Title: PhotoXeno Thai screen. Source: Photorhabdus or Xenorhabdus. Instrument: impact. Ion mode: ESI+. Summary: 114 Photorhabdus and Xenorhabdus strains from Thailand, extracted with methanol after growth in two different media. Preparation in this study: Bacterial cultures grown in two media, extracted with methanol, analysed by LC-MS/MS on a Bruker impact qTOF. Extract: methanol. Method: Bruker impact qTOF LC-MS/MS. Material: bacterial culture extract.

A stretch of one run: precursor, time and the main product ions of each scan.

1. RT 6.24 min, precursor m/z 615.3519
265.1621  13 / 254.1405  13 / 232.1305  11 / 210.1161  11 / 177.1108  32 / 166.0896  34 / 148.0598  12 / 144.0762  36 / 133.0856  100 / 124.0784  18

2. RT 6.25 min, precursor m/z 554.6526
554.6570  11 / 371.2269  6 / 327.2014  6 / 283.1753  6 / 221.1386  9 / 177.1122  38 / 175.0955  8 / 134.0880  7 / 133.0852  100 / 131.0697  6

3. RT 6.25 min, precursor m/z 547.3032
547.2961  53 / 525.2869  14 / 481.2611  12 / 393.2102  10 / 217.1062  10 / 188.1039  20 / 177.1127  48 / 144.0760  14 / 134.0888  10 / 133.0853  100

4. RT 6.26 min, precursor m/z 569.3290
569.3257  11 / 327.2008  7 / 283.1744  6 / 239.1491  6 / 221.1387  12 / 177.1123  39 / 155.0986  6 / 133.0851  100 / 131.0697  7 / 113.0580  8

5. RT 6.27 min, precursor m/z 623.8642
621.6726  17 / 621.3396  31 / 621.0052  56 / 620.6717  59 / 221.1390  18 / 199.1235  14 / 177.1129  46 / 155.0996  17 / 146.0925  14 / 133.0855  100

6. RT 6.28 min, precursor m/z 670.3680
670.3742  100 / 668.3994  5 / 667.8963  7 / 232.1291  2 / 210.1157  3 / 188.1027  3 / 177.1115  4 / 166.0900  8 / 144.0761  7 / 133.0852  12

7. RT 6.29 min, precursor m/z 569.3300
569.3353  13 / 415.2547  6 / 371.2276  6 / 327.2032  6 / 283.1757  6 / 221.1388  11 / 177.1123  33 / 134.0895  6 / 133.0853  100 / 131.0695  9

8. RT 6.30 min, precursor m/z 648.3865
265.1661  15 / 243.1520  10 / 221.1387  23 / 199.1248  20 / 177.1121  54 / 155.0980  30 / 146.0931  15 / 133.0851  100 / 124.0794  19 / 102.0662  20

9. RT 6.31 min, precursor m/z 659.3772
276.1569  11 / 254.1425  14 / 232.1303  13 / 221.1372  18 / 210.1174  20 / 188.1033  25 / 177.1124  35 / 166.0900  37 / 144.0762  32 / 133.0854  100

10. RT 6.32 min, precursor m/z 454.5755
221.1378  26 / 210.1169  19 / 188.1031  37 / 177.1124  50 / 166.0902  54 / 155.0986  23 / 144.0765  59 / 133.0853  100 / 124.0798  40 / 102.0665  28

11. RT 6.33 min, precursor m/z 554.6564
554.6559  19 / 552.7935  34 / 552.2917  53 / 459.2788  15 / 221.1384  17 / 199.1251  19 / 188.1019  14 / 177.1116  82 / 146.0267  36 / 133.0849  100

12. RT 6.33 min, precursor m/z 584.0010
584.0091  10 / 415.2524  5 / 371.2248  5 / 327.2029  7 / 283.1748  6 / 239.1499  6 / 221.1392  9 / 177.1126  41 / 175.0965  6 / 133.0850  100

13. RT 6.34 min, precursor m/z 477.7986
388.2563  20 / 355.1966  31 / 256.1305  47 / 221.1376  18 / 210.1159  20 / 188.1022  52 / 177.1126  63 / 166.0902  77 / 144.0759  66 / 133.0852  100

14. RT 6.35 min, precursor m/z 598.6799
598.6841  10 / 327.2001  7 / 239.1502  7 / 221.1380  9 / 178.1152  6 / 177.1118  43 / 134.0887  8 / 133.0854  100 / 131.0693  7 / 113.0589  9

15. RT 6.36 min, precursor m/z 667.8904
665.0270  17 / 664.6977  14 / 243.1506  16 / 221.1383  16 / 199.1251  27 / 177.1131  42 / 155.0978  12 / 133.0855  100 / 124.0796  18 / 102.0660  15

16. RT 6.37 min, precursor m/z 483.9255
483.9312  100 / 482.2621  11 / 481.9262  11 / 232.1306  3 / 210.1154  3 / 188.1035  6 / 177.1122  5 / 166.0903  8 / 144.0764  9 / 133.0852  12

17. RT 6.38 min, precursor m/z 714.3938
714.3998  100 / 712.4230  5 / 711.9199  9 / 221.1384  5 / 188.1015  4 / 177.1123  17 / 166.0902  9 / 144.0753  7 / 133.0854  30 / 102.0667  4

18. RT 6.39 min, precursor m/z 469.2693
221.1391  21 / 188.1033  32 / 177.1122  59 / 166.0900  42 / 155.0985  20 / 146.0932  22 / 144.0771  33 / 133.0850  100 / 124.0804  27 / 102.0660  26

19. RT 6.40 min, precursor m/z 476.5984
243.1507  10 / 221.1389  22 / 199.1254  20 / 177.1121  62 / 166.0899  8 / 155.0986  42 / 146.0933  23 / 133.0852  100 / 124.0799  45 / 102.0664  39

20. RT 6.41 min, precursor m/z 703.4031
703.4058  16 / 276.1532  17 / 254.1402  22 / 232.1292  21 / 210.1156  30 / 188.1034  35 / 177.1122  40 / 166.0894  59 / 144.0752  57 / 133.0853  100

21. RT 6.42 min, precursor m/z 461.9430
243.1520  8 / 221.1393  31 / 199.1251  21 / 177.1122  48 / 168.1057  11 / 155.0987  37 / 146.0936  24 / 133.0853  100 / 124.0804  34 / 102.0665  35

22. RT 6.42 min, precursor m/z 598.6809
596.8210  23 / 596.3185  35 / 503.3063  7 / 459.2810  6 / 254.1439  8 / 177.1120  32 / 175.0948  7 / 166.0911  6 / 146.0255  10 / 133.0853  100

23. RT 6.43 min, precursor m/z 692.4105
650.0142  20 / 344.1349  13 / 265.1681  12 / 243.1506  22 / 190.1214  12 / 177.1120  72 / 155.0970  29 / 133.0855  100 / 124.0797  23 / 117.0900  15

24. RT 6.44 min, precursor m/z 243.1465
184.0756  19 / 168.9166  18 / 166.9942  33 / 154.0734  74 / 153.0637  19 / 144.0426  19 / 129.0681  21 / 120.0794  100 / 103.0524  30 / 98.0591  36

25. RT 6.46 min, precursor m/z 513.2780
513.2816  100 / 511.6165  6 / 511.2762  7 / 210.1160  7 / 188.1025  11 / 177.1120  14 / 166.0900  12 / 144.0764  13 / 133.0853  28 / 102.0658  7

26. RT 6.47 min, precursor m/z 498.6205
221.1376  29 / 210.1167  24 / 188.1034  45 / 177.1122  66 / 166.0899  42 / 155.0988  27 / 144.0764  60 / 133.0853  100 / 124.0801  32 / 102.0667  31

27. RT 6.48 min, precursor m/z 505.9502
265.1646  11 / 243.1514  16 / 221.1386  31 / 199.1253  29 / 177.1121  64 / 155.0986  42 / 146.0934  23 / 133.0854  100 / 124.0799  39 / 102.0664  35

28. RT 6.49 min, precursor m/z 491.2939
265.1651  12 / 243.1517  14 / 221.1379  31 / 199.1257  26 / 177.1125  64 / 155.0986  39 / 146.0934  21 / 133.0853  100 / 124.0799  29 / 102.0664  25

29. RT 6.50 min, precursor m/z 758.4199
758.4262  89 / 243.1508  18 / 221.1383  29 / 177.1120  58 / 166.0891  13 / 155.0981  29 / 146.0932  17 / 133.0851  100 / 124.0795  15 / 102.0664  12

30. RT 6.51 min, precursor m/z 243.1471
186.1167  25 / 168.9175  34 / 166.9941  25 / 154.0732  68 / 153.8935  35 / 138.9982  21 / 123.0057  61 / 120.0786  100 / 103.0519  24 / 98.0587  100

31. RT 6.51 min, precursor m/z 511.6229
221.1382  35 / 210.1165  24 / 199.1250  24 / 188.1031  42 / 177.1125  60 / 166.0896  45 / 155.0987  25 / 144.0762  45 / 133.0852  100 / 124.0795  30

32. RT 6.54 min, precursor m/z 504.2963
265.1641  18 / 243.1521  27 / 221.1376  37 / 199.1255  34 / 177.1119  60 / 155.0988  42 / 146.0933  27 / 133.0852  100 / 124.0799  49 / 102.0664  36

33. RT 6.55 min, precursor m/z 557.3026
557.3073  100 / 555.6533  10 / 555.3047  5 / 254.1417  4 / 232.1297  4 / 210.1165  4 / 188.1035  8 / 166.0901  8 / 144.0761  7 / 133.0847  7

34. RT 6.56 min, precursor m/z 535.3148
265.1647  16 / 243.1512  20 / 221.1383  34 / 199.1253  32 / 177.1124  67 / 155.0985  40 / 146.0933  22 / 133.0854  100 / 124.0800  35 / 102.0664  30

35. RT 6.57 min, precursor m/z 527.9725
221.1386  28 / 210.1147  21 / 199.1264  19 / 188.1033  26 / 177.1121  53 / 166.0899  30 / 144.0764  40 / 133.0854  100 / 124.0798  28 / 102.0660  26

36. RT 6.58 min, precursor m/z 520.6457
265.1653  12 / 243.1529  14 / 221.1389  39 / 199.1254  30 / 177.1119  63 / 155.0988  44 / 146.0930  16 / 133.0852  100 / 124.0796  37 / 102.0664  26

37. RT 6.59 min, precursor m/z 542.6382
542.6362  34 / 221.1393  30 / 210.1166  30 / 199.1253  23 / 188.1028  35 / 177.1124  64 / 166.0896  49 / 144.0764  43 / 133.0853  100 / 124.0801  39

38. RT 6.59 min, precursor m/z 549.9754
265.1644  15 / 243.1518  19 / 221.1382  33 / 199.1254  31 / 177.1121  64 / 155.0986  41 / 146.0933  21 / 133.0852  100 / 124.0799  31 / 102.0664  29

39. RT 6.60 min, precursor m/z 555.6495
232.1298  26 / 221.1383  31 / 210.1163  28 / 188.1028  47 / 177.1123  71 / 166.0899  52 / 155.0989  25 / 144.0765  41 / 133.0852  100 / 124.0798  26

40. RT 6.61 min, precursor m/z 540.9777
221.1380  19 / 210.1160  37 / 188.1035  36 / 177.1127  64 / 166.0904  40 / 155.0979  20 / 144.0761  43 / 133.0851  100 / 124.0792  30 / 102.0663  19

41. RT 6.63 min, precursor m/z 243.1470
180.9828  32 / 162.9722  32 / 154.0738  57 / 153.8901  60 / 148.0846  26 / 134.9760  33 / 123.0055  55 / 120.0798  100 / 105.0694  28 / 98.0589  37

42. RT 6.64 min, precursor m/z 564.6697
265.1646  16 / 243.1516  22 / 221.1382  37 / 199.1253  29 / 177.1122  68 / 155.0983  42 / 146.0932  24 / 133.0853  100 / 124.0801  36 / 102.0663  31

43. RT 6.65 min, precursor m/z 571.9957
221.1383  36 / 210.1158  29 / 188.1035  43 / 177.1121  64 / 166.0901  58 / 155.0989  24 / 144.0760  43 / 133.0851  100 / 124.0798  38 / 102.0665  27

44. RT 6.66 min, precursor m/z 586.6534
586.6584  100 / 232.1291  14 / 221.1384  17 / 210.1164  17 / 188.1026  21 / 177.1122  34 / 166.0901  30 / 144.0762  28 / 133.0854  56 / 124.0798  16

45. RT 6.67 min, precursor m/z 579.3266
265.1647  15 / 243.1512  17 / 221.1383  35 / 199.1252  28 / 177.1120  62 / 155.0985  36 / 146.0931  20 / 133.0853  100 / 124.0797  34 / 102.0663  30

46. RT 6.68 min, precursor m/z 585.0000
221.1386  29 / 210.1160  28 / 188.1028  38 / 177.1121  57 / 166.0900  46 / 155.0981  25 / 144.0759  48 / 133.0853  100 / 124.0796  27 / 102.0666  23

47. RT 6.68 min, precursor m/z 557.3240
557.3159  23 / 265.1653  39 / 232.1289  34 / 210.1154  23 / 177.1123  42 / 166.0904  43 / 155.0974  53 / 144.0762  26 / 133.0858  100 / 124.0787  22

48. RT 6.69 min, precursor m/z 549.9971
265.1670  17 / 243.1515  23 / 221.1393  20 / 199.1226  30 / 177.1123  60 / 155.0965  40 / 146.0944  19 / 133.0847  100 / 124.0795  51 / 102.0662  29

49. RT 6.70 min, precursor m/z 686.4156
686.4241  51 / 683.4142  27 / 388.2609  41 / 233.1644  22 / 200.1282  20 / 177.1112  35 / 146.0270  32 / 133.0854  100 / 124.0812  20 / 117.0901  27

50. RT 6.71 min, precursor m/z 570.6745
254.1448  29 / 221.1405  47 / 199.1247  47 / 177.1126  100 / 166.0904  48 / 155.0985  63 / 144.0761  68 / 133.0852  97 / 124.0793  82 / 102.0654  25

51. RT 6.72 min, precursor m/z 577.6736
265.1641  16 / 243.1511  25 / 221.1381  34 / 199.1253  27 / 177.1121  63 / 155.0984  41 / 146.0928  18 / 133.0852  100 / 124.0802  27 / 102.0661  25

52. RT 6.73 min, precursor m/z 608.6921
265.1645  19 / 243.1515  20 / 221.1382  42 / 199.1248  33 / 177.1120  69 / 155.0984  40 / 146.0929  20 / 133.0853  100 / 124.0798  33 / 102.0662  31

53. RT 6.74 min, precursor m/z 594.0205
265.1651  18 / 243.1511  27 / 221.1382  44 / 199.1252  38 / 177.1119  73 / 155.0984  48 / 146.0933  15 / 133.0854  100 / 124.0794  34 / 102.0664  32

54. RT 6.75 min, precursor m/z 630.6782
630.6843  100 / 629.0302  12 / 232.1295  11 / 210.1160  18 / 188.1032  18 / 177.1122  23 / 166.0899  18 / 144.0766  18 / 133.0852  34 / 124.0799  8

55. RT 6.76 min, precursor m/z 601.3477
221.1390  36 / 210.1163  36 / 199.1236  28 / 188.1034  43 / 177.1122  70 / 166.0895  43 / 155.0983  30 / 144.0753  33 / 133.0854  100 / 102.0658  29

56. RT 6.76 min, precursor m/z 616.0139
616.0113  39 / 221.1387  27 / 210.1163  24 / 188.1028  41 / 177.1118  59 / 166.0900  44 / 155.0984  22 / 144.0762  50 / 133.0851  100 / 102.0667  26

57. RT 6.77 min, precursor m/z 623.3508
265.1650  16 / 243.1514  22 / 221.1382  39 / 199.1252  28 / 177.1119  69 / 155.0986  35 / 146.0935  21 / 133.0853  100 / 124.0798  29 / 102.0664  23

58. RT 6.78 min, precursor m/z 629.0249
232.1291  24 / 221.1384  31 / 210.1158  30 / 188.1030  40 / 177.1121  63 / 166.0900  46 / 155.0987  27 / 144.0762  42 / 133.0853  100 / 124.0798  31

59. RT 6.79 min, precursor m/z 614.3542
254.1425  21 / 221.1376  29 / 210.1165  24 / 199.1250  21 / 188.1022  32 / 177.1118  64 / 166.0900  23 / 146.0938  20 / 133.0851  100 / 102.0667  21

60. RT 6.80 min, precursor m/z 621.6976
265.1652  20 / 243.1514  26 / 221.1382  40 / 199.1254  36 / 177.1119  74 / 155.0984  48 / 146.0933  24 / 133.0852  100 / 124.0796  39 / 102.0663  30
